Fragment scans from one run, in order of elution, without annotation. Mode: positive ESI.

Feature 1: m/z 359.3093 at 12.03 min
| MZ | Int. |
| :-: | :-: |
| 95.075 | 40 |
| 95.081 | 86 |
| 95.088 | 100 |
| 95.094 | 81 |
| 95.100 | 45 |
| 96.087 | 21 |
| 109.087 | 35 |
| 109.094 | 49 |
| 109.101 | 46 |
| 109.107 | 28 |
| 123.109 | 30 |
| 123.116 | 29 |
| 133.099 | 21 |
| 166.100 | 24 |

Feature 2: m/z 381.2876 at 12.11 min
| MZ | Int. |
| :-: | :-: |
| 95.081 | 93 |
| 95.088 | 100 |
| 96.081 | 62 |
| 96.087 | 75 |
| 99.118 | 55 |
| 102.118 | 63 |
| 102.125 | 71 |
| 109.094 | 84 |
| 109.101 | 84 |
| 109.107 | 60 |
| 110.098 | 70 |
| 110.105 | 63 |
| 159.112 | 75 |
| 159.120 | 75 |

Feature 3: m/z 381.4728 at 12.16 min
| MZ | Int. |
| :-: | :-: |
| 95.069 | 48 |
| 95.075 | 88 |
| 95.081 | 100 |
| 95.088 | 71 |
| 95.094 | 31 |
| 97.092 | 37 |
| 97.098 | 39 |
| 98.096 | 32 |
| 102.125 | 31 |
| 121.088 | 29 |
| 121.095 | 32 |
| 123.109 | 50 |
| 123.116 | 72 |
| 123.123 | 47 |

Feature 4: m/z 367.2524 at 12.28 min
| MZ | Int. |
| :-: | :-: |
| 102.125 | 28 |
| 102.131 | 27 |
| 105.066 | 32 |
| 105.072 | 22 |
| 107.080 | 23 |
| 107.087 | 28 |
| 109.094 | 72 |
| 109.101 | 100 |
| 109.107 | 69 |
| 109.114 | 26 |
| 121.088 | 27 |
| 121.095 | 41 |
| 121.102 | 30 |
| 175.125 | 22 |

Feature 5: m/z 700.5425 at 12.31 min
| MZ | Int. |
| :-: | :-: |
| 117.082 | 34 |
| 117.089 | 38 |
| 133.070 | 54 |
| 133.077 | 98 |
| 133.084 | 100 |
| 133.092 | 61 |
| 177.106 | 31 |
| 177.114 | 37 |
| 411.688 | 32 |
| 411.765 | 36 |
| 649.853 | 38 |
| 649.885 | 34 |
| 663.458 | 32 |
| 663.474 | 41 |

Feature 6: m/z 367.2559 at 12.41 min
| MZ | Int. |
| :-: | :-: |
| 95.094 | 30 |
| 95.100 | 24 |
| 97.061 | 23 |
| 102.118 | 48 |
| 102.125 | 68 |
| 102.131 | 49 |
| 102.137 | 27 |
| 109.087 | 58 |
| 109.094 | 100 |
| 109.101 | 88 |
| 109.107 | 42 |
| 157.092 | 23 |
| 157.100 | 25 |
| 185.088 | 24 |

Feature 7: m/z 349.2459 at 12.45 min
| MZ | Int. |
| :-: | :-: |
| 102.125 | 57 |
| 121.109 | 52 |
| 125.090 | 55 |
| 158.992 | 48 |
| 184.113 | 76 |
| 197.124 | 81 |
| 199.153 | 64 |
| 209.115 | 76 |
| 210.127 | 50 |
| 249.156 | 100 |
| 254.022 | 57 |
| 260.111 | 57 |
| 289.301 | 55 |
| 293.192 | 69 |

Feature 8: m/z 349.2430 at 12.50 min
| MZ | Int. |
| :-: | :-: |
| 102.125 | 100 |
| 160.123 | 94 |
| 169.102 | 42 |
| 209.134 | 100 |
| 223.156 | 71 |
| 226.126 | 65 |
| 248.145 | 68 |
| 251.135 | 52 |
| 266.138 | 71 |
| 287.187 | 55 |
| 312.868 | 39 |

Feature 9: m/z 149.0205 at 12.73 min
| MZ | Int. |
| :-: | :-: |
| 125.097 | 100 |
| 125.111 | 100 |

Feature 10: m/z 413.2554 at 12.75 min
| MZ | Int. |
| :-: | :-: |
| 97.098 | 25 |
| 97.105 | 30 |
| 149.023 | 41 |
| 150.025 | 58 |
| 158.968 | 64 |
| 173.106 | 71 |
| 241.132 | 36 |
| 252.970 | 28 |
| 270.977 | 25 |
| 298.182 | 32 |
| 299.335 | 28 |
| 410.465 | 32 |
| 411.662 | 100 |
| 411.688 | 100 |

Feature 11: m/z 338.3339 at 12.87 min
| MZ | Int. |
| :-: | :-: |
| 95.075 | 52 |
| 95.081 | 90 |
| 95.088 | 65 |
| 100.062 | 38 |
| 100.068 | 99 |
| 100.075 | 100 |
| 100.081 | 49 |
| 102.131 | 39 |
| 111.106 | 52 |
| 111.113 | 57 |
| 115.091 | 46 |
| 115.098 | 40 |
| 149.124 | 45 |
| 149.132 | 56 |

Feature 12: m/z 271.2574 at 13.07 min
| MZ | Int. |
| :-: | :-: |
| 105.007 | 65 |
| 108.875 | 35 |
| 174.991 | 70 |
| 235.231 | 100 |
| 259.190 | 30 |

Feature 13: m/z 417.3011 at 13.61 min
| MZ | Int. |
| :-: | :-: |
| 102.131 | 24 |
| 121.095 | 27 |
| 149.008 | 30 |
| 156.996 | 31 |
| 160.115 | 25 |
| 165.169 | 29 |
| 177.030 | 21 |
| 254.174 | 32 |
| 312.891 | 19 |
| 378.396 | 31 |
| 411.662 | 100 |
| 411.688 | 86 |
| 411.765 | 52 |
| 412.010 | 19 |

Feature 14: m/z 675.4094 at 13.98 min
| MZ | Int. |
| :-: | :-: |
| 102.131 | 87 |
| 103.135 | 26 |
| 119.084 | 100 |
| 120.084 | 25 |
| 263.183 | 19 |
| 325.347 | 19 |
| 411.662 | 59 |
| 411.688 | 37 |
| 411.740 | 17 |
| 411.765 | 62 |
| 436.311 | 15 |
| 649.885 | 48 |
| 649.982 | 23 |
| 672.519 | 28 |

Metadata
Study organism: Fungi
MS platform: micrOTOF
Preparation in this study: Crude extracts of fungal pure cultures analysed by UPLC-HR-ESI-MS/MS on a micrOTOF instrument.
Study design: Crude extracts of fungal strains isolated from the root endosphere of various plant species across Europe were profiled by UPLC-HR-ESI-MS/MS for chemotaxonomy. Each run is a different strain grown in pure culture, so there is no designed comparison between conditions.
Run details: material: crude extract of pure culture; setting: root endosphere of plants, Europe; method: UPLC-HR-ESI-MS/MS micrOTOF
Dataset: Metabolomics-based chemotaxonomy of root endophytic fungi - UPLC-HR-ESI-MS/MS dataset
MassIVE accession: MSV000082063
